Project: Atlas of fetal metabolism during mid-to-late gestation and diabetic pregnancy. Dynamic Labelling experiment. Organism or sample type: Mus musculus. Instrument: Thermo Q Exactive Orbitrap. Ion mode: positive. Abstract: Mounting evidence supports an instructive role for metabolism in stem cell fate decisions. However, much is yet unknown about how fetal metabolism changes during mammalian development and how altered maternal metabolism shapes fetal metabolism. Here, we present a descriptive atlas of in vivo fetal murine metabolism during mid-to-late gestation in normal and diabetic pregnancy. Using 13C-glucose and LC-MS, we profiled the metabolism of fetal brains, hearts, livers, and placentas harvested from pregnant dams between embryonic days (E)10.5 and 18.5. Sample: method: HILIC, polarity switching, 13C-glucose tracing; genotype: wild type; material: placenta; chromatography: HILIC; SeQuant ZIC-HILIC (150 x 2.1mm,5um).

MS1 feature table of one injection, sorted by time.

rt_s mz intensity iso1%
860 273.9593 7.7e3 -
860 196.9667 7.6e3 -
860 116.0819 7.2e3 -
860 212.0770 6.9e3 -
860 110.0967 5.0e3 -
860 278.2015 3.1e3 -
860 83.0860 3.0e3 -
864 274.9434 2.7e4 -
864 404.8575 7.2e3 -
864 326.8804 5.0e3 -
864 78.9562 4.1e3 -
864 312.8990 3.3e3 -
864 187.0963 2.7e3 -
864 240.1223 2.6e3 -
864 98.9845 2.6e3 -
867 88.0761 9.2e4 -
867 95.0607 7.8e4 -
867 374.9023 4.4e4 15
867 438.8402 1.4e4 21
867 215.0764 7.2e3 -
867 344.8913 7.1e3 -
867 115.1231 3.5e3 -
867 171.1202 3.3e3 -
867 275.9430 3.3e3 -
867 191.1638 3.0e3 -
870 158.1650 6.3e4 9
870 244.9321 1.7e4 -
870 160.9012 6.2e3 -
870 240.9179 5.0e3 -
874 426.8394 4.5e3 -
874 202.8855 3.9e3 -
874 242.8779 3.5e3 -
874 140.1068 3.3e3 -
878 164.9298 4.2e4 -
878 296.9253 2.7e4 -
878 422.8651 8.5e3 -
878 378.8739 7.2e3 -
878 360.8631 7.1e3 -
878 444.8470 6.1e3 -
878 460.8217 5.7e3 -
878 219.9826 5.2e3 -
878 265.9177 4.0e3 -
878 382.8451 3.8e3 -
878 163.0387 3.3e3 -
878 255.0684 2.9e3 -
881 186.9117 3.1e4 -
881 218.9483 1.7e4 -
881 266.9139 1.5e4 -
881 400.8557 8.7e3 -
881 317.9962 8.2e3 -
881 366.8715 6.6e3 -
881 227.1022 5.5e3 -
881 422.8378 5.3e3 -
881 466.8276 5.1e3 -
881 294.8727 4.0e3 -
881 204.9223 3.4e3 -
881 155.1176 2.9e3 -
881 145.0186 2.7e3 -
884 226.9039 2.9e4 -
884 202.9333 9.2e3 -
884 300.8966 8.7e3 -
884 362.8967 8.2e3 -
884 322.8786 5.9e3 -
884 402.0146 5.4e3 -
884 306.9070 4.6e3 -
884 288.8958 3.7e3 -
884 572.7910 3.3e3 -
884 126.1025 2.7e3 -
887 398.8391 1.1e4 -
887 357.9887 1.1e4 -
887 292.8751 1.1e4 -
887 362.0223 9.8e3 -
887 90.1110 6.7e3 -
887 388.8511 6.1e3 -
887 550.8103 4.2e3 -
887 206.0666 2.9e3 -
891 332.8678 1.6e4 -
891 266.8963 1.6e4 -
891 112.1082 9.1e3 -
891 240.9300 8.2e3 -
891 262.9120 4.9e3 -
891 488.8092 4.2e3 -
891 438.8315 4.0e3 -
891 450.8514 3.1e3 -
894 482.8214 5.4e3 -
894 412.8687 4.3e3 -
894 504.8035 4.3e3 -
894 610.7678 4.1e3 -
894 346.8955 4.0e3 -
894 206.9429 3.7e3 -
894 252.8893 3.6e3 -
894 716.7326 3.6e3 -
894 376.8577 3.1e3 -
897 113.1156 9.3e4 -
897 423.9601 7.2e3 -
897 393.4428 5.4e3 -
897 306.9018 5.3e3 -
897 507.9785 5.2e3 -
897 284.9200 4.9e3 -
897 600.7794 4.5e3 -
897 131.1623 3.8e3 -
897 460.8390 3.6e3 -
897 418.8554 3.4e3 -
901 529.9236 4.2e3 -
901 750.7317 3.7e3 -
904 184.9195 1.0e4 -
904 588.7857 5.3e3 -
904 630.7824 4.0e3 -
904 316.9042 3.9e3 -
904 613.9424 3.7e3 -
904 141.0657 2.9e3 -
907 250.8911 3.3e4 -
907 462.8188 1.5e4 -
907 494.8143 5.5e3 -
907 467.9863 5.3e3 -
907 272.9144 5.0e3 -
907 463.9525 4.4e3 -
907 472.8348 4.2e3 -
907 578.7997 4.1e3 -
907 440.8372 3.7e3 -
907 551.9679 3.6e3 -
907 714.7655 3.6e3 -
907 569.9158 3.6e3 -
907 112.1175 3.4e3 -
907 117.0911 3.3e3 -
907 608.8010 3.0e3 -
911 290.8834 3.4e4 -
911 356.8550 2.4e4 -
911 396.8476 1.7e4 -
911 568.7829 1.2e4 -
911 502.8114 1.0e4 -
911 674.7462 6.3e3 -
911 573.9497 4.5e3 -
911 478.8378 4.2e3 -
911 183.1378 3.2e3 -
911 714.7373 2.9e3 -
914 608.7750 7.4e3 -
914 584.8025 5.7e3 -
914 522.8138 4.4e3 -
917 286.9275 1.5e4 -
917 352.8992 5.2e3 -
917 418.8704 5.1e3 -
917 690.7633 4.4e3 -
921 447.3465 9.7e3 -
921 866.7233 6.7e3 -
921 484.8413 5.8e3 -
921 488.4156 5.3e3 -
921 498.8294 5.0e3 -
921 157.0858 3.7e3 -
924 95.0607 8.2e4 -
924 605.7916 3.5e4 -
924 393.8631 2.1e4 -
924 751.7735 1.6e4 -
924 550.8363 1.5e4 -
924 581.8360 1.4e4 -
924 466.8553 1.3e4 -
924 665.8184 1.1e4 -
924 711.7541 9.9e3 -
924 689.7730 7.6e3 -
924 542.3199 7.4e3 -
924 919.7368 6.3e3 -
927 603.8188 2.2e4 -
927 687.8010 2.1e4 -
927 709.7832 1.7e4 -
927 866.7572 1.6e4 -
927 625.7838 1.6e4 -
927 477.8454 1.4e4 -
927 813.7731 1.4e4 -
927 897.7546 1.1e4 -
927 990.7546 9.0e3 -
927 784.7418 8.9e3 -
927 884.7910 8.5e3 -
927 846.7454 8.2e3 -
927 707.8099 8.2e3 -
927 833.7817 6.7e3 -
927 216.0660 5.7e3 -
927 921.7106 5.2e3 -
927 124.0967 5.2e3 -
927 584.3106 4.8e3 -
927 168.1380 3.9e3 -
927 113.1185 3.7e3 -
931 530.8275 9.9e4 5
931 252.9277 9.6e4 -
931 614.8096 9.3e4 7
931 508.8456 9.1e4 -
931 636.7916 7.3e4 -
931 592.8274 6.8e4 8
931 296.9174 6.7e4 -
931 314.9019 6.3e4 -
931 698.7914 5.8e4 9
931 166.9747 5.5e4 -
931 676.8097 5.3e4 -
931 570.8457 4.9e4 -
931 764.7372 4.7e4 -
931 541.8182 4.7e4 -
931 720.7733 4.5e4 -
931 698.7640 4.4e4 -
931 486.8633 4.3e4 -
931 358.8916 4.3e4 -
931 435.8542 3.8e4 -
931 499.8271 3.7e4 -
931 782.7743 3.6e4 -
931 667.7914 3.4e4 -
931 140.9712 3.4e4 -
931 464.8815 3.4e4 -
931 654.8279 3.2e4 -
931 583.8095 3.0e4 -
931 656.8009 2.9e4 -
931 519.8382 2.8e4 -
931 561.8275 2.8e4 -
931 180.9637 2.7e4 -
931 826.7374 2.6e4 -
931 252.0245 2.4e4 -
931 822.7908 2.0e4 -
931 906.7748 1.9e4 -
931 928.7562 1.9e4 -
931 354.8942 1.9e4 -
931 296.0509 1.8e4 -
931 729.7915 1.8e4 -
931 771.7826 1.7e4 -
931 632.8458 1.7e4 -
931 625.8007 1.7e4 -
931 835.7556 1.6e4 -
931 870.6997 1.6e4 -
931 194.1145 1.6e4 -
931 634.8191 1.6e4 -
931 548.8636 1.5e4 -
931 738.8097 1.5e4 -
931 716.8276 1.4e4 -
931 793.7647 1.4e4 -
931 212.9354 1.4e4 -
931 762.7641 1.4e4 -
931 824.7648 1.3e4 -
931 855.7644 1.3e4 -
931 802.7819 1.2e4 -
931 678.7678 1.2e4 -
931 753.7454 1.2e4 -
931 398.8842 1.2e4 -
931 848.7182 1.1e4 -
931 954.6825 1.1e4 -
931 968.7731 1.1e4 -
931 700.7649 1.1e4 -
931 877.7455 1.0e4 -
931 256.0583 1.0e4 -
931 950.7373 1.0e4 -
931 162.9531 1.0e4 -
931 795.7359 9.3e3 -
931 773.7548 8.7e3 -
931 791.7909 8.4e3 -
931 749.7997 6.9e3 -
931 657.3030 6.2e3 -
931 696.8182 6.1e3 -
934 804.7568 3.7e4 -
934 466.8409 3.1e4 -
934 405.1986 3.0e4 21
934 742.7557 2.7e4 -
934 316.1874 2.7e4 -
934 760.7921 2.3e4 -
934 420.8659 2.2e4 -
934 413.8592 1.9e4 -
934 645.8101 1.7e4 -
934 844.7732 1.7e4 -
934 740.7833 1.6e4 -
934 837.7264 1.3e4 -
934 718.8010 1.2e4 -
934 815.7457 1.1e4 -
934 888.7374 1.1e4 -
934 539.8454 1.1e4 -
934 623.8275 1.0e4 -
934 908.7457 8.7e3 -
934 800.8087 8.3e3 -
934 822.7391 8.1e3 -
934 886.7638 7.8e3 -
934 875.7732 7.3e3 -
934 144.9928 6.8e3 -
934 731.7638 6.6e3 -
934 899.7279 6.1e3 -
934 80.0211 6.1e3 -
934 375.1881 5.8e3 -
934 234.0708 5.2e3 -
938 112.9798 8.1e4 -
938 258.9360 4.0e4 -
938 324.9074 3.0e4 -
938 364.8999 1.9e4 -
938 430.8716 1.8e4 -
938 192.9645 1.4e4 -
938 228.0060 1.3e4 -
938 932.7018 1.2e4 -
938 806.7280 5.1e3 -
938 118.0686 4.2e3 -
941 84.9117 8.8e4 -
941 396.8475 5.9e4 -
941 86.9090 3.8e4 -
941 163.0386 3.7e3 -
945 266.8649 9.1e4 -
945 356.8550 8.2e4 -
945 146.9253 7.6e4 -
945 184.9196 6.8e4 -
948 78.9562 9.8e4 -
948 200.8935 6.2e4 -
951 138.9192 9.4e4 -
951 478.7148 8.5e3 -
951 80.9542 8.2e3 -
951 782.6181 7.1e3 -
951 101.0793 3.1e3 -
955 354.7789 9.2e4 -
955 176.8831 4.8e4 -
955 436.7245 4.5e4 -
955 421.1723 3.5e4 19
955 218.8655 3.2e4 -
955 356.7770 3.2e4 -
955 398.7688 2.9e4 -
955 574.6361 2.5e4 -
955 176.8653 2.4e4 -
955 498.7246 2.2e4 -
955 438.7227 2.1e4 -
955 598.6801 1.8e4 -
955 492.6906 1.8e4 -
955 232.0399 1.6e4 -
955 260.8570 1.4e4 -
955 494.6889 1.3e4 -
955 400.7668 1.2e4 -
955 538.6791 1.2e4 -
955 460.7686 1.1e4 -
955 660.6809 1.1e4 -
955 360.8127 1.0e4 -
955 562.7228 1.0e4 -
955 500.7229 9.9e3 -
955 798.5932 9.9e3 -
955 638.6348 8.7e3 -
955 800.5903 8.5e3 -
955 164.8974 7.8e3 -
955 874.5020 7.5e3 -
955 250.0637 7.4e3 -
955 302.8087 6.7e3 -
955 254.8642 6.6e3 -
955 662.6783 6.0e3 -
955 818.5630 5.8e3 -
955 266.1508 5.5e3 -
955 622.7242 5.4e3 -
958 414.7425 9.6e4 -
958 372.7508 8.2e4 -
958 452.6983 7.5e4 -
958 198.9224 7.5e4 -
958 376.7868 7.1e4 -
958 514.6988 5.2e4 -
958 576.6987 4.8e4 -
958 416.7404 4.4e4 -
958 552.6546 4.1e4 19
958 454.6965 4.0e4 -
958 332.1611 3.9e4 18
958 476.7427 3.4e4 -
958 278.8289 3.1e4 -
958 614.6538 3.0e4 -
958 578.6969 2.9e4 -
958 590.6100 2.8e4 -
958 516.6969 2.7e4 -
958 560.7248 2.6e4 -
958 378.7845 2.5e4 -
958 318.7825 2.5e4 -
958 508.6646 2.4e4 -
958 652.6096 2.3e4 -
958 616.6526 2.2e4 -
958 676.6541 2.2e4 -
958 714.6102 2.2e4 -
958 94.9331 2.1e4 -
958 160.9667 2.1e4 -
958 592.6082 2.0e4 -
958 98.9261 1.9e4 -
958 752.5662 1.8e4 -
958 94.9326 1.8e4 -
958 678.6530 1.7e4 -
958 814.5660 1.7e4 -
958 510.6623 1.6e4 -
958 654.6092 1.6e4 -
958 478.7409 1.5e4 -
958 716.6083 1.4e4 -
958 277.0942 1.4e4 -
958 140.9173 1.3e4 -
958 374.7488 1.3e4 -
958 178.8645 1.3e4 -
958 776.6105 1.2e4 -
958 816.5649 1.2e4 -
958 698.6362 1.2e4 -
958 172.9191 1.2e4 -
958 778.6100 1.2e4 -
958 754.5650 1.2e4 -
958 774.5474 1.1e4 -
958 852.5218 1.1e4 -
958 210.0889 1.1e4 -
958 638.6988 1.1e4 -
958 790.5212 1.1e4 -
958 854.5217 1.1e4 -
958 236.8375 1.0e4 -
958 690.5655 1.0e4 -
958 200.9206 9.4e3 -
958 288.0059 9.1e3 -
958 545.6664 8.8e3 -
958 534.6751 8.6e3 -
958 418.7388 8.6e3 -
